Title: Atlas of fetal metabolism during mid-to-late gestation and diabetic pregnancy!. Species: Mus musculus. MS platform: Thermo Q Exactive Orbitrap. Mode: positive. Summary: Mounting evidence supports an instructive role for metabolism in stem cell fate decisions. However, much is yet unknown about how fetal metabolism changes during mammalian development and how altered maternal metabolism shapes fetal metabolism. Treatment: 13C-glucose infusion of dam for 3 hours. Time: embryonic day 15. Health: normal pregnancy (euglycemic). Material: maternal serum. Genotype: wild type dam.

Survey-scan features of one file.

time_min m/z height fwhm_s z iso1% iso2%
15.12 251.9773 2.7e4 115 - - -
15.12 277.0939 7.1e3 98 - - -
15.12 355.9436 7.0e3 77 - - -
15.12 390.8757 6.9e3 77 - - -
15.12 450.0089 6.1e3 95 - - -
15.12 177.0856 5.1e3 60 - - -
15.12 220.1771 5.0e3 59 - - -
15.12 251.9926 4.4e3 21 - - -
15.18 173.0166 1.6e4 126 - - -
15.18 313.9538 8.2e3 98 - - -
15.18 352.9198 7.2e3 74 - - -
15.18 142.9383 6.4e3 101 - - -
15.18 118.0724 5.6e3 81 - - -
15.18 134.0809 5.1e3 39 - - -
15.18 195.9767 5.0e3 35 - - -
15.18 401.8853 4.4e3 31 - - -
15.24 143.0393 1.3e5 160 1 5 -
15.24 193.0943 7.7e4 126 1 8 -
15.24 209.0683 3.7e4 95 - - -
15.24 300.9216 1.5e4 95 - - -
15.24 257.9666 1.0e4 139 - - -
15.24 316.9901 6.8e3 67 - - -
15.24 156.0023 6.3e3 59 - - -
15.24 127.1116 5.2e3 52 - - -
15.24 242.1571 5.0e3 56 - - -
15.24 168.0958 4.6e3 63 - - -
15.24 264.1584 4.3e3 31 - - -
15.30 273.9592 6.6e4 102 - - -
15.30 374.9020 4.3e4 88 1 18 -
15.30 212.0145 3.4e4 66 - - -
15.30 117.0699 9.8e3 194 - - -
15.30 476.8505 8.0e3 95 - - -
15.30 352.9361 8.0e3 81 - - -
15.30 538.8376 7.5e3 77 - - -
15.30 223.9793 6.8e3 98 - - -
15.30 275.9424 6.6e3 70 - - -
15.30 376.9361 5.5e3 53 - - -
15.36 212.1271 3.3e4 87 - - -
15.36 274.9431 2.0e4 108 - - -
15.36 218.9356 8.8e3 112 - - -
